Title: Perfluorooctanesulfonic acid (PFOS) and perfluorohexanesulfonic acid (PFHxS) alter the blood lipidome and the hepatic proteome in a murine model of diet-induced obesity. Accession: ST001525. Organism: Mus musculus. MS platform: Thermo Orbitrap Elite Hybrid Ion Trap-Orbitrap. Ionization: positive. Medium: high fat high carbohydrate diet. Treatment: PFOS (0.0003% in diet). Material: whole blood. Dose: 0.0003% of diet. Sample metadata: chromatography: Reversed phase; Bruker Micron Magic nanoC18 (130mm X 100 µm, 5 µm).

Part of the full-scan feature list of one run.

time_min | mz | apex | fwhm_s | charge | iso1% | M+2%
1.00 | 477.231 | 6.7e5 | 106 | - | - | -
1.00 | 523.115 | 4.7e5 | 95 | - | - | -
1.00 | 527.159 | 3.9e5 | 40 | - | - | -
1.00 | 373.044 | 3.4e5 | 50 | - | - | -
1.00 | 1097.256 | 2.6e5 | 19 | - | - | -
1.04 | 711.127 | 2.2e6 | 49 | 1 | 60 | 39
1.04 | 521.119 | 1.9e6 | 98 | - | - | -
1.04 | 529.139 | 1.8e6 | 31 | 1 | 37 | 21
1.04 | 797.182 | 1.5e6 | 31 | 1 | 59 | -
1.04 | 788.616 | 1.4e6 | 83 | 1 | 52 | -
1.04 | 525.288 | 7.7e5 | 94 | - | - | -
1.04 | 651.124 | 7.0e5 | 52 | - | - | -
1.04 | 433.082 | 6.8e5 | 71 | - | - | -
1.04 | 365.106 | 6.4e5 | 45 | - | - | -
1.04 | 357.049 | 4.6e5 | 45 | - | - | -
1.04 | 693.153 | 4.5e5 | 52 | - | - | -
1.04 | 579.171 | 4.4e5 | 21 | - | - | -
1.04 | 937.141 | 3.5e5 | 24 | - | - | -
1.04 | 491.035 | 2.8e5 | 53 | - | - | -
1.04 | 736.576 | 2.2e5 | 32 | - | - | -
1.10 | 891.230 | 3.4e6 | 78 | - | - | -
1.10 | 734.569 | 2.3e6 | 106 | - | - | -
1.10 | 447.099 | 1.6e6 | 106 | - | - | -
1.10 | 784.585 | 1.6e6 | 102 | - | - | -
1.10 | 1261.324 | 1.5e6 | 75 | - | - | -
1.10 | 753.613 | 1.3e6 | 99 | 1 | 51 | -
1.10 | 490.055 | 1.2e6 | 113 | - | - | -
1.10 | 679.155 | 1.1e6 | 54 | 1 | 47 | 34
1.10 | 521.257 | 1.0e6 | 106 | - | - | -
1.10 | 549.022 | 1.0e6 | 103 | 1 | 43 | -
1.10 | 653.124 | 1.0e6 | 106 | 1 | 46 | 38
1.10 | 787.603 | 8.4e5 | 102 | - | - | -
1.10 | 811.603 | 7.6e5 | 92 | - | - | -
1.10 | 637.093 | 7.4e5 | 106 | - | - | -
1.10 | 861.143 | 6.7e5 | 60 | 1 | 73 | -
1.10 | 476.003 | 5.9e5 | 114 | - | - | -
1.10 | 375.095 | 4.9e5 | 49 | - | - | -
1.10 | 948.219 | 4.6e5 | 75 | - | - | -
1.10 | 471.061 | 4.4e5 | 36 | - | - | -
1.10 | 693.116 | 3.9e5 | 37 | - | - | -
1.10 | 665.140 | 3.9e5 | 35 | - | - | -
1.10 | 581.102 | 3.3e5 | 53 | - | - | -
1.10 | 619.134 | 3.2e5 | 50 | - | - | -
1.15 | 431.091 | 1.2e6 | 60 | - | - | -
1.15 | 771.130 | 3.8e5 | 56 | - | - | -
1.15 | 905.169 | 3.0e5 | 25 | - | - | -
1.21 | 469.139 | 1.3e6 | 26 | - | - | -
1.21 | 470.087 | 7.5e5 | 28 | - | - | -
1.26 | 485.113 | 3.8e8 | 23 | 1 | 44 | 29
1.26 | 445.120 | 4.6e7 | 88 | 1 | 29 | 18
1.26 | 421.233 | 1.1e7 | 14 | 1 | 15 | -
1.26 | 489.106 | 4.9e6 | 23 | 1 | 19 | -
1.26 | 463.131 | 4.3e6 | 20 | 1 | 24 | 18
1.26 | 399.251 | 4.1e6 | 14 | - | - | -
1.26 | 873.199 | 8.0e5 | 89 | 1 | 75 | 46
1.26 | 449.114 | 6.2e5 | 92 | - | - | -
1.26 | 480.158 | 4.0e5 | 13 | - | - | -
1.26 | 374.102 | 3.8e5 | 56 | - | - | -
1.26 | 739.158 | 3.5e5 | 33 | - | - | -
1.26 | 639.072 | 2.9e5 | 67 | - | - | -
1.31 | 635.130 | 1.5e7 | 17 | 1 | 40 | 27
1.31 | 889.232 | 5.4e6 | 78 | 1 | 87 | -
1.31 | 963.250 | 4.7e6 | 103 | 1 | 84 | 74
1.31 | 1185.306 | 3.1e6 | 79 | 1 | 104 | 108
1.31 | 892.229 | 1.9e6 | 75 | 1 | 52 | 23
1.31 | 1259.325 | 1.3e6 | 75 | 1 | 112 | -
1.31 | 603.157 | 1.1e6 | 48 | - | - | -
1.31 | 595.137 | 1.1e6 | 92 | - | - | -
1.31 | 785.588 | 8.3e5 | 102 | - | - | -
1.31 | 727.142 | 6.3e5 | 89 | 1 | 48 | -
1.31 | 829.172 | 5.7e5 | 73 | 1 | 73 | -
1.31 | 653.141 | 5.0e5 | 106 | - | - | -
1.31 | 597.134 | 3.1e5 | 34 | - | - | -
1.31 | 809.587 | 3.1e5 | 41 | - | - | -
1.31 | 1336.342 | 2.8e5 | 17 | - | - | -
1.37 | 1111.287 | 7.5e6 | 86 | 1 | 102 | 94
1.37 | 691.137 | 3.1e6 | 78 | - | - | -
1.37 | 1262.324 | 1.2e6 | 71 | 1 | 59 | 37
1.37 | 1334.344 | 3.5e5 | 33 | - | - | -
1.37 | 1095.254 | 3.0e5 | 27 | 1 | 100 | -
1.43 | 841.172 | 4.6e6 | 82 | - | - | -
1.43 | 1226.299 | 3.3e6 | 70 | - | - | -
1.43 | 785.145 | 1.5e6 | 54 | 1 | 63 | 44
1.43 | 1299.317 | 1.3e6 | 63 | 1 | 119 | -
1.43 | 1021.237 | 7.4e5 | 103 | - | - | -
1.43 | 754.174 | 6.2e5 | 51 | - | - | -
1.43 | 522.118 | 5.7e5 | 98 | - | - | -
1.43 | 453.141 | 4.9e5 | 37 | - | - | -
1.43 | 935.162 | 4.1e5 | 27 | - | - | -
1.43 | 1231.297 | 4.1e5 | 19 | - | - | -
1.50 | 692.174 | 3.9e5 | 19 | - | - | -
1.55 | 651.144 | 2.0e6 | 95 | 1 | 46 | -
1.55 | 1061.226 | 6.3e5 | 70 | - | - | -
1.55 | 947.218 | 5.0e5 | 103 | - | - | -
1.55 | 799.161 | 4.9e5 | 30 | - | - | -
1.61 | 1227.298 | 3.5e6 | 70 | 1 | 71 | 41
1.61 | 1225.299 | 3.1e6 | 78 | - | - | -
1.61 | 1059.251 | 2.2e6 | 44 | 1 | 98 | 75
1.61 | 692.137 | 1.6e6 | 70 | 1 | 68 | 28
1.61 | 810.600 | 1.5e6 | 95 | - | - | -
